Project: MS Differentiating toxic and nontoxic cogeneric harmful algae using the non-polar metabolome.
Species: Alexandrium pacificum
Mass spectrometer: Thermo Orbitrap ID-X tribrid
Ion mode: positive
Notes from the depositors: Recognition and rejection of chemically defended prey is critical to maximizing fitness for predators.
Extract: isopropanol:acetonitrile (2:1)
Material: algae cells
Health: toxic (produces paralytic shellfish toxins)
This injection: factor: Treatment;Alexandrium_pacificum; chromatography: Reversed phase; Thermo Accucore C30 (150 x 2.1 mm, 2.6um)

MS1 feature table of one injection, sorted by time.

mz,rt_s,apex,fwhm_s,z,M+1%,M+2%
742.635,326,5.8e5,6,-,-,-
900.671,326,5.7e5,6,1,67,-
510.488,326,5.4e5,4,-,-,-
774.609,327,3.4e6,5,1,51,13
1325.063,327,1.4e6,4,1,114,58
1330.018,327,4.2e6,5,1,93,41
667.530,328,3.9e6,4,1,49,13
339.289,328,2.6e6,5,1,26,-
782.593,328,1.7e6,5,1,57,-
649.519,328,1.5e6,5,1,62,10
693.614,328,9.7e5,5,1,31,-
923.553,328,8.0e5,6,1,63,-
452.483,328,7.4e5,6,-,-,-
173.449,328,6.6e5,6,-,-,-
937.696,328,5.2e5,7,-,-,-
1351.079,328,6.0e5,4,1,120,64
705.486,329,9.8e5,5,1,53,-
711.567,329,9.1e5,5,1,52,-
976.703,329,5.9e5,20,1,86,-
1356.034,329,2.4e6,4,1,93,46
668.533,329,1.4e6,2,1,38,-
757.499,329,6.9e5,5,1,44,-
719.630,329,5.7e5,5,1,58,-
944.698,329,5.1e5,9,1,70,-
1012.724,330,4.0e6,4,1,75,23
886.677,330,3.1e6,4,1,54,19
1082.802,330,3.1e6,4,1,73,32
1040.755,330,1.5e6,4,1,81,-
815.559,330,3.4e6,5,1,64,18
610.483,330,2.1e6,6,1,47,11
956.755,330,2.0e6,4,1,53,26
1096.818,330,2.0e6,4,1,77,26
914.708,330,1.2e6,5,1,69,-
970.771,330,1.2e6,5,1,62,20
910.677,330,8.6e5,6,1,54,-
838.635,331,4.0e6,6,1,63,19
593.456,332,1.7e6,4,1,38,10
478.389,332,1.7e6,8,-,-,-
792.575,332,1.1e6,5,1,50,-
980.755,332,7.5e5,5,1,68,-
938.708,332,6.1e5,16,1,63,-
994.771,332,5.4e5,6,1,63,25
416.373,332,5.4e5,9,-,-,-
840.573,334,5.4e5,6,1,49,-
864.714,335,6.0e5,5,1,55,-
733.609,335,2.3e6,5,1,45,14
436.342,335,1.6e6,8,1,26,-
413.266,335,6.5e5,7,-,-,-
631.452,336,6.1e5,4,1,29,-
558.509,337,2.6e6,4,1,38,5
523.472,337,1.2e6,4,1,36,-
1098.985,337,8.3e5,3,1,58,29
808.608,337,5.4e5,9,1,55,-
1129.955,338,3.7e6,4,1,73,28
569.617,339,1.7e6,3,-,-,-
998.667,339,5.5e5,6,-,-,-
1125.000,339,5.6e5,4,1,66,27
549.488,340,2.4e6,4,1,39,8
1151.016,340,9.8e5,4,1,75,-
952.702,340,6.3e5,12,-,-,-
900.693,340,6.1e5,4,1,37,-
1094.729,340,6.0e5,5,1,90,41
638.572,340,7.0e5,6,1,37,-
647.572,340,5.4e5,6,-,-,-
605.454,340,5.2e5,4,-,-,-
621.557,341,5.1e5,5,1,43,-
832.606,341,2.9e6,5,1,45,12
673.588,341,9.8e5,4,1,40,-
1048.000,341,6.9e5,5,1,77,-
994.713,342,1.2e6,8,1,79,-
526.567,342,1.1e6,8,1,40,-
749.677,342,9.6e5,3,1,63,-
920.697,342,7.6e5,6,1,72,-
1205.987,342,7.6e5,3,1,70,35
693.614,342,6.9e5,4,1,42,-
871.786,342,6.4e5,8,1,60,-
968.697,342,6.2e5,9,1,82,-
1069.982,342,5.9e5,3,1,64,-
953.706,342,5.2e5,18,-,-,-
715.527,343,2.4e6,4,1,53,14
507.525,343,1.9e6,4,1,36,-
639.496,343,1.6e6,4,1,45,-
962.011,343,1.0e6,3,1,72,-
738.603,343,9.8e5,6,1,43,-
988.724,343,4.6e6,4,1,66,19
665.512,343,3.8e6,4,1,43,10
707.594,343,8.4e5,8,-,-,-
594.630,343,7.7e5,4,1,54,-
1232.003,343,7.6e5,3,1,79,47
688.588,344,1.1e6,4,1,60,12
729.575,344,5.2e5,5,1,34,-
778.667,344,2.4e6,4,1,48,16
1072.817,344,2.4e6,4,1,78,27
1016.755,344,2.1e6,5,1,63,23
643.530,344,7.5e5,4,1,44,-
1058.802,345,3.9e6,5,1,77,27
755.591,345,3.9e6,4,1,44,13
820.714,345,1.6e6,3,1,49,20
849.517,345,7.9e5,3,1,58,-
834.730,345,6.9e5,4,1,49,17
993.679,345,6.6e5,4,1,76,-
978.718,345,6.1e5,12,-,-,-
996.786,345,5.5e5,6,1,95,20
1026.653,345,2.7e6,5,1,64,24
907.522,345,2.3e6,4,1,65,16
766.577,345,2.3e6,6,1,60,20
1040.669,345,1.7e6,5,1,84,28
942.549,345,1.5e6,4,1,36,8
982.771,345,1.0e6,5,1,61,24
912.693,345,7.5e5,4,1,73,-
940.724,345,5.9e5,6,1,62,-
938.541,346,1.6e6,4,-,-,-
794.608,346,5.3e5,7,1,59,-
961.530,347,1.1e6,5,1,55,19
1066.770,348,3.9e6,4,1,74,29
686.572,348,2.0e6,5,1,44,16
771.533,348,5.1e5,6,1,41,-
1043.695,348,1.5e6,4,1,64,27
630.582,348,6.7e5,5,1,34,-
588.535,348,6.6e5,5,1,51,-
560.504,348,6.0e5,4,1,35,-
812.619,349,6.1e5,6,1,67,-
566.551,349,5.4e5,5,1,54,-
672.593,350,2.8e6,4,1,47,11
649.517,350,2.8e6,5,1,41,10
616.551,350,7.5e5,5,1,39,-
642.546,351,6.5e5,4,-,-,-
568.530,351,1.9e6,5,1,38,8
758.222,351,1.5e6,4,1,47,27
610.577,351,9.8e5,5,1,40,-
614.514,351,6.1e5,6,1,43,-
523.472,352,1.4e6,4,1,39,-
540.499,352,7.6e5,5,1,33,-
984.606,352,6.1e5,4,1,73,26
545.454,352,5.9e5,5,1,44,-
1208.003,353,1.6e6,4,1,78,34
798.682,353,1.1e6,6,1,50,-
575.503,353,1.0e6,5,1,46,-
638.572,353,6.9e5,5,1,38,13
683.484,353,5.5e5,5,1,41,-
615.496,353,4.3e6,4,1,40,7
970.713,353,6.5e5,9,-,-,-
507.525,353,5.3e5,5,1,35,-
436.342,354,1.7e6,46,1,30,-
755.591,354,8.3e5,4,-,-,-
588.535,355,6.1e5,10,-,-,-
636.556,356,1.6e6,4,1,41,8
416.373,357,6.1e5,46,1,29,-
1020.729,357,5.5e5,14,1,68,-
762.603,357,1.3e6,5,1,67,16
958.771,359,3.8e6,5,1,59,21
972.786,359,2.4e6,4,1,65,21
888.693,359,2.0e6,5,1,64,18
916.724,359,2.0e6,5,1,61,18
893.648,359,8.2e5,5,1,63,16
660.556,360,1.4e6,6,1,55,11
560.504,361,6.7e5,5,1,37,-
996.786,364,7.9e5,6,1,64,-
982.771,364,1.1e6,6,1,71,20
912.692,364,6.8e5,7,1,63,-
1022.802,365,3.9e6,6,1,72,24
966.739,365,3.4e6,6,1,65,22
943.663,365,1.4e6,6,1,63,24
938.708,365,4.0e6,6,1,63,16
614.514,365,6.8e5,4,1,45,-
747.625,366,5.8e5,5,-,-,-
1110.833,367,8.3e5,4,1,72,30
769.607,367,8.1e5,5,1,42,14
1040.755,367,6.4e5,5,1,86,30
661.588,367,6.3e5,6,1,41,-
1124.849,367,6.0e5,4,1,73,31
351.253,367,5.7e5,4,1,26,-
610.541,368,1.7e6,6,1,33,10
1280.075,368,1.2e6,3,1,92,45
629.550,368,9.0e5,10,1,45,-
930.740,368,8.9e5,4,1,57,15
902.708,368,7.2e5,4,1,46,21
615.496,368,7.1e5,6,1,35,-
1244.039,368,6.0e5,4,1,90,30
907.664,368,5.6e5,4,1,73,-
584.525,368,5.1e5,5,1,31,-
568.566,369,4.2e6,4,1,37,6
832.606,370,1.4e6,5,1,50,13
687.604,370,5.4e5,5,-,-,-
763.765,370,5.2e5,9,1,55,19
565.567,371,2.6e6,5,1,43,9
820.606,371,7.4e5,5,1,58,12
652.672,371,3.1e6,5,1,44,9
666.687,371,2.8e6,5,1,41,10
1054.684,371,1.7e6,5,1,77,22
610.625,371,1.2e6,5,1,41,-
966.572,371,7.6e5,5,-,-,-
762.603,371,5.2e5,5,-,-,-
1068.700,372,1.2e6,6,1,81,32
980.755,372,8.0e5,6,1,71,-
636.556,372,1.4e6,5,1,45,-
736.588,372,5.2e5,6,1,57,-
830.687,373,1.3e6,4,1,53,14
957.679,373,8.5e5,6,1,52,19
760.609,374,8.4e5,5,1,53,-
952.724,374,8.2e5,6,1,62,-
844.703,374,7.3e5,5,1,77,21
788.640,374,6.8e5,6,1,58,17
936.771,376,5.2e5,4,1,70,21
1060.818,376,1.6e6,4,1,75,26
1074.833,376,9.6e5,4,1,90,30
958.771,376,9.4e5,5,1,66,18
1018.771,376,8.1e5,4,1,61,32
972.786,376,6.3e5,4,1,55,-
888.693,376,5.5e5,5,1,72,17
990.739,377,1.1e6,5,1,60,-
713.591,377,8.2e5,2,1,20,-
784.666,377,6.5e5,7,1,45,19
948.729,379,6.6e5,10,-,-,-
943.499,379,3.1e6,4,1,73,42
712.588,379,2.6e6,4,1,42,7
714.603,379,2.0e6,3,1,47,12
880.703,379,1.8e6,5,1,66,15
810.625,379,1.7e6,4,1,50,16
925.488,379,1.3e6,4,1,57,30
894.718,379,1.1e6,4,1,57,22
616.509,379,8.6e5,5,1,46,11
919.664,379,7.5e5,6,1,52,-
669.545,379,6.8e5,4,1,40,-
959.493,379,5.9e5,4,1,90,42
984.786,380,4.1e6,4,1,70,27
691.527,380,3.5e6,5,1,43,11
914.708,380,3.2e6,4,1,61,18
998.802,380,2.7e6,4,1,65,29
838.677,380,2.6e6,4,1,51,17
922.771,380,2.4e6,4,1,49,19
942.739,380,2.3e6,4,1,52,14
866.708,380,1.7e6,4,1,57,19
838.656,380,8.0e5,4,1,64,-
908.755,380,3.7e6,4,1,62,19
644.561,380,2.0e6,4,1,43,8
843.632,380,6.4e5,4,1,58,-
900.729,381,2.4e6,4,1,57,21
1010.802,381,1.3e6,4,1,71,-
940.724,381,9.6e5,4,1,67,-
590.551,381,8.7e5,4,1,37,-
677.656,381,7.0e5,4,1,56,-
836.640,381,5.4e5,5,-,-,-
649.517,381,5.1e5,4,1,48,-
1008.786,381,1.5e6,5,1,76,-
938.708,381,1.3e6,5,1,66,-
660.556,381,1.3e6,6,1,44,-
1022.802,381,1.1e6,5,1,72,-
966.739,381,1.0e6,6,1,67,-
906.718,381,7.3e5,6,-,-,-
635.609,381,6.9e5,4,1,37,-
748.628,382,9.4e5,6,1,31,-
844.702,382,6.6e5,2,1,50,-
830.687,382,9.6e5,4,1,50,13
1034.802,382,6.7e5,7,1,67,-
976.760,383,6.1e5,5,1,61,-
760.609,383,6.0e5,5,1,51,-
906.661,384,3.1e6,4,1,68,20
866.630,384,2.0e6,3,1,58,18
747.625,384,2.0e6,6,-,-,-
883.585,384,1.5e6,3,1,55,19
1254.866,384,1.0e6,4,1,63,26
948.708,384,9.3e5,3,1,55,-
842.687,384,7.1e5,6,1,69,-
962.723,384,6.0e5,4,1,75,-
967.579,385,3.6e6,4,1,79,23
672.593,385,1.1e6,4,1,48,-
911.745,385,1.1e6,4,1,63,15
1022.744,385,9.1e5,13,1,75,-
1046.744,385,9.1e5,19,1,90,39
712.609,385,7.6e5,6,1,56,-
978.718,385,6.1e5,6,1,66,-
1070.823,385,5.9e5,5,1,73,-
892.745,385,5.7e5,4,1,73,30
1060.818,385,6.2e5,4,1,78,-
762.709,386,1.4e6,4,1,72,15
880.724,386,8.2e5,3,1,75,-
990.739,386,7.9e5,5,1,55,-
952.703,386,7.4e5,6,1,87,-
776.724,386,6.3e5,4,1,50,-
788.661,386,6.3e5,3,1,43,-
1074.833,386,5.1e5,4,1,72,-
720.662,386,1.7e6,4,1,49,11
854.630,386,1.5e6,5,1,63,21
857.648,386,8.4e5,3,1,49,-
883.664,386,5.2e5,3,1,47,-
697.586,387,2.8e6,4,1,41,12
832.241,387,2.4e6,4,1,63,41
852.692,387,1.3e6,5,1,47,-
964.724,387,9.5e5,8,1,55,-
788.724,387,8.3e5,3,1,56,-
659.483,387,6.2e5,3,1,32,-
738.624,387,6.1e5,6,-,-,-
1160.002,387,4.6e6,3,1,80,31
723.601,387,1.7e6,4,1,51,-
810.624,387,1.4e6,4,1,47,13
746.677,387,1.1e6,4,1,64,-
878.708,387,7.3e5,4,1,60,-
974.802,387,6.7e5,4,1,69,-
1095.757,387,5.7e5,3,1,40,-
890.708,388,2.9e6,3,1,53,12
872.698,388,2.0e6,4,1,63,15
1155.047,388,1.5e6,3,1,85,32
960.786,388,1.1e6,4,1,56,-
1474.953,388,9.2e5,3,1,95,41
1030.749,388,8.7e5,18,1,65,-
1028.734,388,8.5e5,6,1,82,-
836.640,388,7.0e5,4,1,60,-
918.739,388,5.7e5,3,1,69,77
1181.063,388,2.9e6,3,1,85,36
371.316,388,1.8e6,8,-,-,-
551.503,388,1.7e6,4,1,39,-
1120.886,388,1.5e6,3,1,65,23
878.687,388,1.5e6,7,-,-,-
920.698,388,1.2e6,7,1,58,-
864.692,388,1.1e6,7,1,43,-
1006.749,388,9.4e5,10,1,67,-
820.666,388,6.2e5,4,1,43,-
814.656,388,5.4e5,4,-,-,-
1207.078,389,4.3e6,3,1,94,33
946.713,389,1.7e6,7,1,72,-
313.274,389,1.6e6,4,1,19,-
904.703,389,1.5e6,10,-,-,-
896.698,389,1.4e6,6,1,73,-
902.687,389,1.4e6,13,1,71,-
640.587,389,1.3e6,3,1,36,-
339.289,389,1.1e6,4,-,-,-
595.530,389,9.5e5,3,-,-,-
954.718,389,8.0e5,8,-,-,-
710.593,389,8.0e5,4,1,49,-
980.734,389,7.2e5,9,1,59,-
899.818,389,6.8e5,2,-,-,-
642.525,389,6.3e5,4,-,-,-
812.619,389,5.4e5,3,-,-,-
1002.833,389,5.3e5,2,-,-,-
940.723,390,3.7e6,4,1,68,18
743.559,390,3.3e6,4,1,55,11
922.714,390,3.3e6,9,1,68,21
1104.063,390,1.3e6,3,1,64,-
1146.902,390,1.1e6,3,1,93,36
1024.818,390,1.1e6,5,1,76,-
542.514,390,9.7e5,3,1,41,-
974.744,390,7.2e5,9,-,-,-
596.645,390,3.6e6,4,1,48,11
1010.802,390,1.7e6,4,1,66,-
790.656,390,1.0e6,5,1,51,-
767.638,390,8.2e5,4,-,-,-
968.755,390,7.7e5,5,1,71,-
685.499,390,6.1e5,5,1,43,-
610.661,391,2.5e6,4,1,42,-
525.488,391,1.1e6,4,-,-,-
1238.050,391,1.0e6,3,1,64,-
643.528,391,9.4e5,4,1,53,-
903.564,391,9.3e5,4,1,47,-
736.609,391,9.1e5,4,1,41,-
950.742,391,8.4e5,18,-,-,-
1339.084,391,7.7e5,3,1,46,-
173.448,391,7.0e5,6,-,-,-
794.687,391,6.6e5,6,1,52,-
622.661,391,6.6e5,4,1,48,-
864.672,391,5.6e5,6,1,62,-
638.572,391,2.7e6,4,1,44,-
648.593,391,1.9e6,4,1,57,-
535.556,391,1.2e6,3,1,47,-
769.574,391,7.4e5,3,1,60,-
838.677,391,6.6e5,3,1,70,-
906.718,391,6.3e5,8,-,-,-
856.703,392,1.4e6,4,1,42,17
876.672,392,1.2e6,16,-,-,-
792.614,392,7.6e5,3,1,55,-
688.588,392,6.2e5,3,1,47,-
642.603,392,5.8e5,4,-,-,-
948.729,392,5.5e5,9,-,-,-
848.719,392,5.1e5,3,-,-,-
662.572,392,2.8e6,4,1,53,-
895.621,392,2.2e6,4,1,62,25
918.698,392,1.4e6,4,1,87,-
951.748,392,6.3e5,14,-,-,-
1254.866,393,2.2e6,4,1,82,37
1355.805,393,1.1e6,4,1,80,33
1004.734,393,8.2e5,6,1,78,-
958.750,393,5.2e5,6,-,-,-
876.729,393,5.2e5,4,1,42,-
826.713,394,3.5e6,4,1,52,15
840.671,394,1.4e6,5,1,56,-
1116.771,394,1.3e6,4,1,84,22
877.675,394,8.2e5,17,-,-,-
950.723,395,3.9e6,3,1,68,19
885.600,395,3.4e6,4,1,63,21
868.645,395,2.6e6,4,1,65,25
964.739,395,2.5e6,3,1,70,-
906.718,395,2.2e6,8,-,-,-
800.604,395,2.1e6,2,1,39,-
814.620,395,1.6e6,3,1,60,-
1372.832,395,9.4e5,5,1,84,37
907.656,395,8.1e5,3,1,48,-
978.776,395,7.7e5,6,1,80,-
604.566,395,7.5e5,3,1,46,-
934.771,395,5.9e5,9,-,-,-
658.541,395,5.5e5,7,1,48,-
